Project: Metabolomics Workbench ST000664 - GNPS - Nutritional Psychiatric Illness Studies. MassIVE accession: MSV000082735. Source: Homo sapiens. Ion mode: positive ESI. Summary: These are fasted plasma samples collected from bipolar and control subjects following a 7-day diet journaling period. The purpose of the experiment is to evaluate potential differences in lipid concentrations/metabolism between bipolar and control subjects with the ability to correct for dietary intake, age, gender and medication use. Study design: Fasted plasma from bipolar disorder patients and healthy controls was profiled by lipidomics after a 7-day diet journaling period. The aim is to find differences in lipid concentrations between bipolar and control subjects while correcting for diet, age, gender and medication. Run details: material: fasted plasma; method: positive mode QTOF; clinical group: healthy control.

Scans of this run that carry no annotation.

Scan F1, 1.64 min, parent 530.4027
530.4054 999 | 471.2516 116 | 513.4240 68 | 459.2304 55 | 155.1412 55 | 59.0628 53 | 215.1673 46 | 495.3970 43 | 485.3409 40 | 261.2022 38 | 119.0872 37 | 389.2832 36 | 485.3633 35 | 195.0278 31 | 179.1467 30 | 513.1348 29 | 441.3860 27 | 281.2443 27 | 245.2282 25 | 225.1776 24 | 518.3094 22 | 477.3752 21

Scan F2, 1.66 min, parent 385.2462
59.0621 999 | 385.2480 756 | 350.3158 34

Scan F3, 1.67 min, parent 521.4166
184.0726 999 | 521.4176 950 | 195.0358 714 | 462.2552 379 | 503.3313 330 | 503.4173 308 | 185.0741 281 | 461.2547 243 | 104.1064 226 | 504.2405 141 | 116.9680 116 | 124.9998 100 | 467.3878 82 | 391.3519 79 | 105.1105 67 | 504.2583 63 | 383.3076 50 | 457.3986 44 | 93.0724 37 | 316.2743 36 | 519.6906 35 | 281.2455 34

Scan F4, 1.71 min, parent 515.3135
515.3132 999 | 478.3247 117 | 104.1078 81 | 485.7762 55 | 313.2739 45 | 431.1905 40 | 475.2141 31 | 162.9446 28 | 329.2062 25 | 281.2513 23 | 478.2541 22 | 476.7770 22 | 328.1979 15 | 330.2075 15 | 419.1767 14 | 419.2547 14 | 496.3467 13 | 327.2002 13 | 240.0990 13 | 419.1936 11 | 222.0175 11 | 498.4020 11

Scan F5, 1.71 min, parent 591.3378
591.3386 999 | 195.0350 155 | 59.0624 69 | 574.4380 44 | 574.4114 38 | 116.9681 22 | 555.4470 16 | 533.3378 16 | 511.4312 16 | 427.0104 14 | 89.0600 14 | 133.0876 12 | 265.1524 11 | 574.3887 11 | 448.2564 10 | 533.3560 8 | 122.0815 8

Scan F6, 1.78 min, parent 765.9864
518.3228 999 | 459.2520 306 | 765.9774 179 | 104.1088 36 | 516.6566 29 | 460.2495 24

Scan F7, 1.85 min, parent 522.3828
184.0729 999 | 504.3430 458 | 104.1076 252 | 339.2884 69 | 124.9996 64 | 86.0973 47 | 520.6822 38 | 258.1096 31 | 445.2699 28 | 166.0620 22

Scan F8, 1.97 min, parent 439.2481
319.1942 999 | 379.2172 177 | 439.2475 148 | 337.2065 131 | 320.1959 40 | 263.1280 27 | 422.3546 24 | 305.1756 21

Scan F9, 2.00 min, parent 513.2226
513.2216 999 | 319.1944 208 | 232.9832 185 | 250.9933 95 | 195.0354 89 | 460.3850 58 | 185.0756 49 | 328.1981 37 | 148.8919 36 | 337.2123 35 | 495.3562 33 | 442.3728 27 | 496.4027 24 | 496.4153 24 | 146.8732 21 | 184.0816 20 | 317.1702 19 | 133.0885 17 | 184.0694 16 | 104.1077 15 | 186.0724 15 | 478.3848 14

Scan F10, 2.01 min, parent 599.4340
319.1946 999 | 599.4348 706 | 337.2047 154 | 59.0630 59

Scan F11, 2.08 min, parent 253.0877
195.0365 999 | 116.9689 622 | 59.0635 375 | 253.0893 123 | 134.9788 60 | 152.9895 29 | 88.9388 26 | 114.9529 22

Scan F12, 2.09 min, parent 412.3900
412.3904 999 | 59.0629 686 | 218.0209 186 | 293.0024 138 | 232.9884 135 | 217.0251 75 | 382.6649 40 | 352.0380 38 | 100.1132 27 | 395.3480 27 | 148.8879 17

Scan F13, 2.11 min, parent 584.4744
584.4752 999 | 567.4642 420 | 549.4497 293 | 531.4384 178 | 371.2250 168 | 196.0433 102 | 133.0876 90 | 251.2012 79 | 195.0357 73 | 269.2170 69 | 263.2359 64 | 279.2327 61 | 372.0521 60 | 287.2261 53 | 567.4257 50 | 104.1067 43 | 390.2488 41 | 377.3537 41 | 89.0585 41 | 357.3572 40 | 205.1898 30 | 315.2544 28

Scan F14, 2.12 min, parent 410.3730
410.3742 999 | 59.0632 543 | 149.0238 229 | 393.2173 68 | 167.0367 39 | 393.3126 34 | 261.1583 20 | 375.3272 19 | 57.0705 18 | 183.1970 16 | 113.1358 13 | 71.0886 12

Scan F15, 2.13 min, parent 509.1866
509.1804 999 | 453.1219 584 | 223.0513 254 | 397.0609 155 | 321.0284 103 | 241.0595 89 | 335.1829 61 | 195.0589 59 | 105.1082 37 | 389.2106 36 | 104.1100 31 | 279.1062 30 | 271.1959 30 | 239.0503 28 | 184.0662 25 | 125.0028 20 | 141.0663 14

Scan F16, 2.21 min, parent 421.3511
239.1502 999 | 421.3479 516 | 133.0887 366 | 195.0390 140 | 89.0599 115 | 151.0965 102 | 313.0029 76 | 198.9665 61 | 361.0114 55 | 214.9547 21

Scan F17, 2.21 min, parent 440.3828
440.3830 999 | 423.3540 685 | 241.1549 603 | 240.1509 532 | 239.1491 439 | 133.0883 237 | 89.0608 128 | 134.0906 72 | 90.0651 70 | 320.2063 68 | 135.0907 66 | 195.1277 58 | 405.3282 57 | 177.1153 55 | 422.3711 47 | 151.0990 42 | 179.1223 35 | 153.1059 35 | 422.3350 31 | 345.2061 28 | 178.1158 25 | 423.2274 23

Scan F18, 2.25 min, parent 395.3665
195.1227 999 | 378.3278 957 | 196.1255 566 | 89.0611 243 | 133.0863 209 | 134.0896 87 | 177.1145 53 | 90.0638 50 | 151.0952 33 | 201.0449 30 | 377.3211 28 | 152.1041 23 | 178.1158 22

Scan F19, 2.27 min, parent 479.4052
59.0635 999 | 443.3784 939 | 299.1843 860 | 461.3535 383 | 419.2131 365 | 217.0113 350 | 377.1996 346 | 195.0355 332 | 443.3517 250 | 299.2002 206

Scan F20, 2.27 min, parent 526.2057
509.1847 999 | 453.1223 156 | 327.2019 76 | 223.0527 54 | 321.0296 43 | 184.0726 41 | 397.0611 40 | 526.2088 32 | 335.1766 29 | 133.0866 24 | 185.0766 23 | 279.1151 23

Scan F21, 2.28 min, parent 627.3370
97.0777 999 | 59.0618 500 | 567.2050 437 | 610.2897 389 | 610.2408 194 | 371.0139 51 | 217.0144 39

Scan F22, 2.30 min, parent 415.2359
295.1940 999 | 355.2150 242 | 313.2039 232 | 373.2240 39 | 296.1974 31 | 119.0863 29

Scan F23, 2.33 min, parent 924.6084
394.3507 999 | 377.3245 700 | 195.1215 321 | 411.0463 186 | 531.2708 91 | 217.0175 86 | 668.2715 74 | 667.2661 67 | 412.0456 50 | 886.4192 23 | 882.6247 23 | 89.0596 23 | 133.0932 20 | 218.0195 20

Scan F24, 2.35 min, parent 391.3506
391.3524 999 | 59.0625 430 | 149.0231 385 | 167.0345 90 | 331.0435 85 | 328.2658 85 | 321.2804 73 | 281.1891 69 | 196.0399 40 | 279.1669 39 | 153.9938 29 | 207.0962 25 | 205.1954 25 | 197.0497 25 | 195.0439 25 | 95.0867 23 | 355.1466 22 | 309.1358 21 | 71.0880 17 | 197.0405 16 | 59.0886 13 | 121.0294 13

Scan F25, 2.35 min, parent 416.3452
296.1987 999 | 295.1936 355 | 314.2094 146 | 59.0631 122 | 356.2229 122 | 355.2111 113 | 313.2085 79 | 119.0845 70 | 399.2498 61 | 399.3293 58 | 343.1372 58 | 304.0853 47 | 374.2233 40 | 374.2333 36 | 399.3551 33 | 335.3315 30 | 399.2658 25 | 374.2775 24 | 356.2480 23 | 199.0752 23 | 338.2544 23 | 299.2567 21

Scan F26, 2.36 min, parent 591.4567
591.4537 999 | 59.0628 122 | 339.2538 81 | 311.2209 35 | 355.2817 27 | 533.3501 21 | 513.3140 14 | 574.4576 14 | 531.3394 13 | 573.4502 12 | 556.4466 12 | 289.1528 10 | 490.2195 7 | 589.5854 7 | 531.2499 6 | 555.4183 5

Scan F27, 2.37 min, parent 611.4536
295.1933 999 | 551.4336 864 | 313.2059 271 | 611.4449 250 | 576.4688 229 | 594.4836 224 | 355.2162 148 | 558.4606 85 | 569.4416 72 | 593.4780 72 | 279.2308 45 | 404.3626 41 | 280.2362 37 | 299.2677 35 | 296.2211 35 | 491.2290 29 | 490.2262 27 | 356.0606 23 | 594.4421 22 | 278.2303 20 | 491.2480 20

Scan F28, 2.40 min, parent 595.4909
577.4801 999 | 595.4857 634 | 559.4694 545 | 401.1910 492 | 560.4736 218 | 435.3445 201 | 405.3701 163 | 391.3547 139 | 535.1751 113 | 279.2312 108 | 463.3717 77 | 399.3318 73 | 477.3852 70 | 375.3582 61 | 541.4683 57 | 578.4863 57 | 535.3721 54 | 413.3348 48 | 185.1144 48 | 429.3802 46 | 245.2211 44 | 421.3716 39

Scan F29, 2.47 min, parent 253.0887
195.0360 999 | 116.9682 674 | 59.0628 447 | 253.0883 91 | 134.9781 60 | 152.9902 29 | 88.9371 24

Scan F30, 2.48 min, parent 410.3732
149.0231 999 | 410.3707 693 | 393.2256 410 | 59.0628 296 | 328.2282 129 | 261.1503 113 | 279.1581 112 | 167.0335 93 | 393.3262 68 | 115.0764 55 | 375.3240 46 | 113.1330 41 | 71.0875 38 | 321.2168 37 | 350.0496 30 | 336.1820 30 | 69.0710 26
